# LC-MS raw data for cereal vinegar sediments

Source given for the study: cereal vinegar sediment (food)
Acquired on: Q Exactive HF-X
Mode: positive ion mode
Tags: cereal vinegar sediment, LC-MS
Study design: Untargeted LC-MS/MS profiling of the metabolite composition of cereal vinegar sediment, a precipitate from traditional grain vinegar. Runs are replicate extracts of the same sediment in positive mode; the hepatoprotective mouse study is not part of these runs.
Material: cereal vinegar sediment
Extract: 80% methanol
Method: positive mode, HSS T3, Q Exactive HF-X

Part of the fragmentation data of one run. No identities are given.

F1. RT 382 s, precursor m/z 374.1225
<Mz>86.0971 148.0608 199.1809 227.1762 261.1451 356.1125</Mz>
<intensity>100 7 60 6 12 8</intensity>

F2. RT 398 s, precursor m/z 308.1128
<Mz>70.0660 72.0816 81.0342 86.0972 97.0291 112.0512 145.0288 150.0918 177.0553 178.0994 262.1081 290.1033 290.1421 308.1171</Mz>
<intensity>14 6 6 8 7 12 8 46 100 14 11 14 15 61</intensity>

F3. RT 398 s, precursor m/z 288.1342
<Mz>70.0659 72.0817 81.0343 84.0815 86.0972 129.1026 144.1024 145.1061 175.0186 175.1085 185.0716 228.1145 270.1247 288.1306</Mz>
<intensity>18 20 34 11 44 14 16 13 10 12 93 20 100 85</intensity>

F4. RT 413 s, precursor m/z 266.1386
<Mz>99.0811 112.0763 126.0555 141.0915 161.0601 164.0710 177.1029 178.0869 179.0709 193.0501 220.1339 221.1292 222.1497 266.1383</Mz>
<intensity>20 15 16 11 14 17 13 22 29 27 32 19 12 100</intensity>

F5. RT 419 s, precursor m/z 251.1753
<Mz>188.0449 193.0866 205.0502 233.0453 233.1293 234.0492 251.1761</Mz>
<intensity>5 4 8 100 4 6 64</intensity>

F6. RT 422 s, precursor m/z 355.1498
<Mz>70.0660 81.0343 84.0452 86.0973 102.0557 112.0400 130.0503 148.0610 162.0764 162.0918 180.1026 196.0968 337.1763 355.1487</Mz>
<intensity>35 42 26 40 28 95 21 27 43 23 26 30 23 100</intensity>

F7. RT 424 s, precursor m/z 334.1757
<Mz>70.0659 86.0973 110.0714 126.1281 147.0921 152.1076 156.0777 157.1342 158.1184 204.0646 210.1127 245.1291 317.1519 334.1740</Mz>
<intensity>20 34 8 10 25 17 8 35 12 8 14 21 10 100</intensity>

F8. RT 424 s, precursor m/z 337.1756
<Mz>70.0660 72.0816 86.0971 128.0713 161.0603 162.0916 178.0870 180.1023 192.0662 291.1371 319.1320 319.1665 337.1796</Mz>
<intensity>10 5 5 7 5 6 100 5 4 4 6 5 69</intensity>

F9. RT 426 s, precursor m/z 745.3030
<Mz>70.0660 227.1034 233.1294 244.1297 245.1140 338.1357</Mz>
<intensity>82 6 29 4 100 11</intensity>

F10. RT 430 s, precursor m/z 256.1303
<Mz>135.0921 136.0957 150.1114 160.0956 177.1028 178.1062 195.1133 196.1166 214.0885 214.1271 238.1274</Mz>
<intensity>9 15 10 8 23 100 16 74 5 14 78</intensity>

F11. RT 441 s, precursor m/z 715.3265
<Mz>70.0660 148.0609 199.1081 217.1345 226.1193 227.1032 244.1299 245.1119 355.1619 374.1703 471.2162</Mz>
<intensity>41 4 11 23 4 25 6 100 4 5 6</intensity>

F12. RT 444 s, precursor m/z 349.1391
<Mz>70.0660 86.0972 97.0291 120.0813 166.0503 205.0975 217.0981 255.1135 259.1090 285.1226 301.1196 313.1203 331.1294 349.1388</Mz>
<intensity>93 26 69 41 30 22 28 24 26 22 30 21 64 100</intensity>

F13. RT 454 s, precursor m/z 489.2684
<Mz>70.0659 217.1343 227.1032 245.1131 249.1603 263.1397</Mz>
<intensity>68 27 6 100 13 11</intensity>

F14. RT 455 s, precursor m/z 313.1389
<Mz>70.0661 72.0816 86.0972 138.0919 151.0396 151.0870 168.0661 193.0976 221.1284 239.1399 267.1346 283.1295 285.1471 313.1432</Mz>
<intensity>14 12 22 26 18 8 50 11 8 26 73 11 19 100</intensity>

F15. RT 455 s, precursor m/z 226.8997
<Mz>181.0766 199.0871 209.0716</Mz>
<intensity>20 100 84</intensity>

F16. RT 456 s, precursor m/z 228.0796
<Mz>182.0800 199.0870 200.0904 210.0749</Mz>
<intensity>17 10 100 81</intensity>

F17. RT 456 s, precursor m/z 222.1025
<Mz>181.0765 199.0869 222.1024</Mz>
<intensity>16 100 10</intensity>

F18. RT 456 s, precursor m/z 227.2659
<Mz>181.0765 199.0870 200.0906 209.0715 210.0748</Mz>
<intensity>21 100 7 79 7</intensity>

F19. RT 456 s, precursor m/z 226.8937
<Mz>181.0766 199.0870 209.0716</Mz>
<intensity>21 100 82</intensity>

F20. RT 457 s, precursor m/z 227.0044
<Mz>181.0765 199.0870 209.0715</Mz>
<intensity>22 100 82</intensity>

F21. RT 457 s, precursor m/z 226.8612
<Mz>181.0765 199.0870 209.0716</Mz>
<intensity>22 100 81</intensity>

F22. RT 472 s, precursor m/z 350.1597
<Mz>70.0660 86.0971 140.1441 141.1472 170.0969 177.0553 221.0459 236.0549 253.1149 304.1190 314.1403 332.1122 332.1512 350.1650</Mz>
<intensity>31 10 16 15 9 15 17 11 13 14 33 18 35 100</intensity>

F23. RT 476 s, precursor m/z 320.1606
<Mz>70.0660 72.0817 124.0399 177.1030 187.0875 194.0820 195.1130 215.0823 257.0933 274.1571 275.1396 292.1668 302.1027 303.0977</Mz>
<intensity>16 27 100 20 36 44 24 39 27 16 30 37 16 25</intensity>

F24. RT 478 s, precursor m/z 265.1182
<Mz>70.0660 72.0817 81.0342 100.0401 120.0814 166.0869 177.0555 177.1036 205.0507 219.0646 219.1138 220.0972 247.0608 247.1087</Mz>
<intensity>15 28 22 11 100 45 20 15 11 16 29 13 17 20</intensity>

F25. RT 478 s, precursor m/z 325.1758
<Mz>70.0660 72.0817 86.0972 112.0400 130.0868 132.1021 150.0919 166.0870 168.1390 178.0864 211.1449 259.1241 279.1351 279.1718</Mz>
<intensity>18 24 35 100 26 13 23 13 18 12 23 26 15 16</intensity>

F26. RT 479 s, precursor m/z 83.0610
<Mz>55.0551 56.0503 83.0612</Mz>
<intensity>100 47 92</intensity>

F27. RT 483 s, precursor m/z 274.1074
<Mz>70.0660 81.0343 82.0376 103.0550 107.0499 126.0555 131.0497 149.0602 186.0556 193.0936 228.1012 244.1173 256.0968 274.1066</Mz>
<intensity>6 36 15 13 14 44 46 11 4 4 5 5 16 100</intensity>

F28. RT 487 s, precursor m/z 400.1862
<Mz>70.0660 86.0972 102.0557 116.0712 128.0712 130.0869 136.0399 144.1024 207.1135 227.1037 229.1557 241.1557 253.1193 305.1510</Mz>
<intensity>48 29 35 48 58 23 29 47 100 20 70 18 27 22</intensity>

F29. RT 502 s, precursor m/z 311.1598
<Mz>70.0659 81.0343 86.0970 154.0867 164.0950 165.1029 195.1138 215.1186 233.1294 237.1607 251.1398 265.1557 289.1346 293.1522</Mz>
<intensity>28 45 20 21 59 33 27 81 91 18 100 36 43 54</intensity>

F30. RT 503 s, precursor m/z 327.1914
<Mz>70.0660 86.0972 120.0814 152.1075 159.0923 168.0661 177.0552 177.1029 195.1133 237.1243 267.1356 281.1527 299.1198 317.1294</Mz>
<intensity>23 50 17 66 48 47 47 100 24 37 21 39 23 21</intensity>
